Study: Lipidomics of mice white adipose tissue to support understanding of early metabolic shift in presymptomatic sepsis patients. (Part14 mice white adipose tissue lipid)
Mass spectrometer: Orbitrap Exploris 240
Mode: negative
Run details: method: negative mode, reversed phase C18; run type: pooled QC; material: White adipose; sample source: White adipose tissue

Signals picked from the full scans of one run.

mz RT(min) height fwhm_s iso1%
709.099 3.46 3.1e5 3 -
806.039 3.46 2.9e5 6 -
595.099 3.47 1.5e6 4 55
641.105 3.47 1.2e6 4 -
642.105 3.47 7.9e5 5 -
759.003 3.47 6.8e5 6 -
683.135 3.47 6.2e5 5 47
700.107 3.47 3.3e5 5 -
579.041 3.47 3.1e5 3 -
731.100 3.48 9.0e5 6 -
761.001 3.48 5.7e5 4 56
760.052 3.48 5.4e5 5 -
769.031 3.48 4.9e5 6 -
798.006 3.48 3.5e5 5 -
770.107 3.49 3.3e5 6 -
701.103 3.49 3.2e5 7 -
579.069 3.50 5.3e5 3 50
669.120 3.50 4.4e5 3 -
626.271 3.50 4.2e5 3 -
1285.239 3.51 9.4e5 3 63
1336.151 3.51 7.3e5 3 124
1284.240 3.51 7.2e5 3 -
485.329 3.51 3.0e5 3 -
670.029 3.51 2.8e5 12 52
731.064 3.53 1.2e6 6 72
734.097 3.53 1.1e6 4 66
1343.208 3.53 6.9e5 3 129
1396.117 3.53 6.7e5 3 120
713.068 3.53 4.6e5 4 -
721.102 3.53 2.9e5 7 -
797.962 3.54 2.4e6 4 51
795.964 3.54 2.1e6 4 64
770.016 3.54 1.6e6 4 70
805.992 3.54 5.1e5 4 60
858.090 3.55 3.0e5 6 -
910.004 3.56 5.1e5 5 83
891.079 3.56 4.3e5 4 59
920.033 3.56 4.2e5 5 -
921.033 3.56 4.0e5 5 65
489.111 3.57 1.3e6 4 -
714.055 3.57 8.3e5 3 51
821.115 3.57 8.2e5 4 -
490.111 3.57 7.3e5 3 -
822.116 3.57 6.9e5 5 70
695.129 3.57 5.0e5 4 47
681.942 3.57 4.7e5 4 47
491.108 3.57 4.6e5 3 40
724.083 3.57 4.4e5 3 64
803.105 3.57 4.1e5 5 75
256.955 3.57 3.5e5 13 -
859.089 3.57 2.9e5 5 68
689.974 3.58 2.4e6 4 52
744.049 3.58 1.3e6 7 -
710.031 3.58 1.3e6 4 49
693.969 3.58 8.6e5 4 44
727.123 3.58 6.2e5 5 -
935.108 3.58 5.2e5 5 63
653.082 3.58 4.7e5 4 -
703.994 3.58 4.4e5 4 30
679.945 3.58 3.7e5 4 56
737.017 3.58 3.3e5 7 -
749.984 3.58 3.2e5 4 53
773.106 3.59 4.4e5 4 63
782.002 3.59 4.0e5 4 70
755.076 3.59 3.5e5 5 -
792.031 3.59 3.2e5 4 57
729.087 3.60 3.0e5 3 -
654.086 3.61 3.0e5 9 -
621.111 3.62 2.6e6 4 50
640.036 3.62 2.1e6 4 46
630.007 3.62 1.5e6 7 48
650.065 3.62 7.9e5 4 52
634.002 3.62 4.8e5 6 34
206.973 3.64 1.5e6 13 5
205.840 3.64 4.1e5 9 -
804.013 3.65 7.4e5 5 65
219.845 3.65 5.1e5 12 -
210.950 3.65 3.8e5 12 -
793.985 3.65 3.2e5 5 66
215.868 3.65 2.9e5 11 -
221.842 3.67 3.8e5 11 -
207.837 3.67 3.7e5 11 -
579.070 3.72 8.0e5 5 -
611.132 3.72 7.3e5 7 -
731.066 3.73 2.1e6 5 -
732.067 3.73 1.6e6 5 69
846.011 3.73 1.3e6 15 -
746.167 3.73 1.2e6 7 61
763.157 3.73 9.9e5 4 70
783.096 3.73 9.6e5 6 73
812.101 3.73 9.1e5 6 51
821.115 3.73 8.8e5 4 65
773.142 3.73 5.7e5 6 -
773.184 3.73 5.3e5 6 -
771.147 3.73 5.2e5 6 -
867.128 3.73 4.9e5 6 -
613.132 3.73 4.5e5 6 -
299.043 3.74 2.4e6 4 25
507.121 3.74 1.8e6 5 40
709.169 3.74 1.7e6 5 63
